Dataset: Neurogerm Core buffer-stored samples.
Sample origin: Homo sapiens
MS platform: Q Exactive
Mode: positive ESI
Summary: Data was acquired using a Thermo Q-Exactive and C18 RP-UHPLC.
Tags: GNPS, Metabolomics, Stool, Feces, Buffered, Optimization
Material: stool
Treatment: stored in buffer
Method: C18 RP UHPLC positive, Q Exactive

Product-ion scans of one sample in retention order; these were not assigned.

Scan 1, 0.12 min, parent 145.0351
56.9652:3
84.9597:100
85.9631:2
97.0076:5
99.0439:4
102.9702:27
120.9808:12
121.9662:6
122.0192:67

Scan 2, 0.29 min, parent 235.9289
60.0561:100
72.0810:10
80.9481:19
82.0377:31
82.9450:6
90.9765:3
96.9218:18
98.0115:8
98.9189:28
112.8958:13
114.8936:7
118.0141:19
148.9566:13
154.9644:8
165.1022:13
172.9752:3
182.9021:3
190.9409:3

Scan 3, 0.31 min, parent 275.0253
60.0561:100
80.9480:4
82.0376:6
96.9219:13
98.0117:14
112.8958:11
118.0144:4
154.9648:3
164.9197:3
164.9317:5
170.9382:8
180.0142:7
180.9050:21
188.9487:5
228.8973:7
238.8629:2
256.9133:4

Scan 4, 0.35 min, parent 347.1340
60.0560:65
84.0809:4
129.1022:5
136.0618:4
152.0567:13
153.0611:2
176.0931:6
270.0747:4
288.0851:100
289.0878:7

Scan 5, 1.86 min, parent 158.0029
55.9349:27
72.9374:4
73.9452:2
78.9972:5
88.9684:6
90.9476:6
97.0076:37
106.9919:34
107.9503:4
111.9682:2
114.9716:6
125.0025:100
125.9609:9
128.9507:31
135.9453:15
146.9614:24
153.9559:13

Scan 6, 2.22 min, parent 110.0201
56.9653:7
72.9373:3
77.9989:6
79.0181:13
86.0065:4
87.0041:100
88.0042:3
88.0232:9
96.0093:13
97.0095:3

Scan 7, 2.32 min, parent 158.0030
55.9349:20
56.9652:3
72.9375:4
78.9972:5
88.9685:5
90.9477:6
97.0076:41
106.9919:38
107.9504:4
114.9717:5
125.0026:100
125.9611:7
128.9508:24
134.0221:7
135.9454:13
143.0273:7
146.9613:19
153.9560:11

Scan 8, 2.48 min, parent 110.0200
56.9652:9
72.9373:2
77.9989:5
79.0180:12
86.0065:4
87.0041:100
88.0041:3
88.0231:9
90.9477:2
96.0093:13
97.0095:2

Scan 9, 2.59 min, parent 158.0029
55.9349:18
56.9654:3
72.9372:3
78.9971:4
88.9684:4
90.9477:6
97.0077:37
106.9919:35
107.9504:4
114.9715:4
125.0026:100
125.9609:6
128.9508:24
135.9454:11
146.9613:18
153.9561:10

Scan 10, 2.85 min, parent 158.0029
55.0547:4
55.9349:20
78.9972:5
83.0856:6
88.9685:4
90.9477:4
97.0076:40
98.0965:5
106.9920:34
107.9504:5
114.9715:5
125.0026:100
125.9611:6
126.0910:3
128.9507:22
135.9455:12
146.9614:17
153.9560:9

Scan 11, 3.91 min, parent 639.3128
70.0654:4
72.0811:4
84.0809:2
86.0965:7
120.0808:2
129.1021:2
212.0660:52
224.0661:90
225.0710:5
337.1493:6
345.1551:100
346.1596:8
389.1451:57
390.1490:5
470.2395:23
514.2288:58
515.2311:6
639.3141:18

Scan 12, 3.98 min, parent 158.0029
55.9349:17
56.9654:6
60.0449:5
72.9375:4
78.9974:6
88.9684:5
90.9479:4
90.9767:6
97.0077:43
106.9920:36
107.9507:3
114.9717:6
125.0026:100
125.9611:7
128.9507:20
135.9455:10
146.9613:17
153.9560:8

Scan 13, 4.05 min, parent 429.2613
55.0545:2
60.0559:2
72.0815:2
84.0809:2
86.0962:2
93.0697:2
94.0312:1
95.0855:2
105.0699:2
128.0704:3
180.1016:2
329.2973:2
429.2613:100

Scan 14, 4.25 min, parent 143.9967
56.9653:13
70.0129:12
79.0181:100
81.0144:3
84.9598:34
88.0232:69
97.0078:3
97.0284:4
102.9703:9
120.0237:5
120.9807:4
121.9661:7
122.0193:24

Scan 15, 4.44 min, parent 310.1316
57.0703:4
59.0500:3
80.9480:6
84.0813:3
135.8912:3
148.1122:5
156.0112:4
156.0771:5
188.8092:3
251.0957:12
269.1056:59
275.1234:14
287.1159:100
288.1188:4
305.1264:88
306.1312:4

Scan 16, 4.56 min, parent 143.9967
56.9652:13
70.0128:12
79.0180:100
80.0161:3
81.0144:3
84.9598:22
88.0232:66
97.0285:3
102.9702:6
120.0237:3
120.9808:3
121.9661:7
122.0192:19

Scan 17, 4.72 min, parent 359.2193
52.0387:6
60.0519:6
72.0812:9
81.0699:8
83.0863:7
109.1014:7
222.1422:7
324.2899:10
341.3179:11
359.2176:100

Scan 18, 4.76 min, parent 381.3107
72.0811:31
75.0445:7
80.9480:6
85.0285:12
95.0492:24
99.0441:38
113.0596:8
125.0600:8
127.0753:5
141.0548:5
145.1011:5
155.0703:100
156.0744:10
173.0814:7
346.2746:8
363.3011:22
364.2843:7
381.3085:64

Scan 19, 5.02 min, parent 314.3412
58.8996:2
60.0517:2
81.0704:3
95.0857:3
105.0335:15
107.0856:3
133.0727:3
137.0600:4
149.0599:100
226.1791:4
236.1895:3
268.0959:11
291.8015:3
314.3412:65

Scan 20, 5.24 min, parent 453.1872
89.0594:2
121.0639:2
145.1014:1
145.1224:2
149.1329:2
151.9112:2
155.0701:3
310.8513:2
317.9102:2
393.2593:3
413.2660:65
453.1880:100

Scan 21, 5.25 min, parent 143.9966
56.9652:11
70.0128:10
79.0180:100
81.0144:2
84.9597:12
88.0231:64
97.0284:3
102.9702:4
121.9661:8
122.0192:9

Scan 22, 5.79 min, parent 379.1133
90.9766:3
142.9385:34
311.1255:100
312.1280:8

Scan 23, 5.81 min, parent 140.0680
56.9652:40
58.9609:29
74.0967:58
81.0335:5
98.9842:6
99.9870:2
109.0284:10
113.0596:3
114.0889:5
116.0018:2
116.9723:6
117.9974:3
140.0682:100

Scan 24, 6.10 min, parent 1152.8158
316.1857:100
317.1888:22
609.3828:21
610.3860:10

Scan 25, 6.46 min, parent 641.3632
78.0973:2
89.0596:6
132.8274:3
133.0860:3
136.0107:3
136.1645:2
138.0049:3
343.2228:11
357.3080:3
445.3689:3
472.7104:3
581.3734:3
641.3660:100

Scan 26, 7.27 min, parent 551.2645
78.8703:2
90.1224:3
90.9766:12
202.0712:3
220.9343:4
221.8962:3
226.9527:3
315.1808:3
319.2519:3
408.9974:3
451.2491:4
495.2759:5
523.2681:24
551.2651:100

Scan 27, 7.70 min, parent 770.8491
89.0595:3
90.9766:49
119.8851:2
158.9641:60
216.9241:3
226.9516:100
294.9369:4
346.8679:3
362.9269:14
430.9098:3
516.8054:2
577.3687:3

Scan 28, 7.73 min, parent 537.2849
90.9765:5
129.9876:7
226.9510:1
265.9602:4
421.2349:2
422.2451:4
436.2570:2
437.2687:13
441.2145:2
449.2297:3
463.2489:1
494.2614:1
497.2810:16
508.2470:2
509.2910:25
510.2917:4
522.2558:4
537.2820:100

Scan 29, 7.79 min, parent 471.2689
57.0703:4
89.0597:9
90.9766:11
121.0647:5
133.0860:5
165.0907:3
403.2819:100
404.2854:12

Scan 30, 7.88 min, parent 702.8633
80.9479:2
90.9766:48
158.9642:58
226.9516:100
294.9383:2
362.9257:12
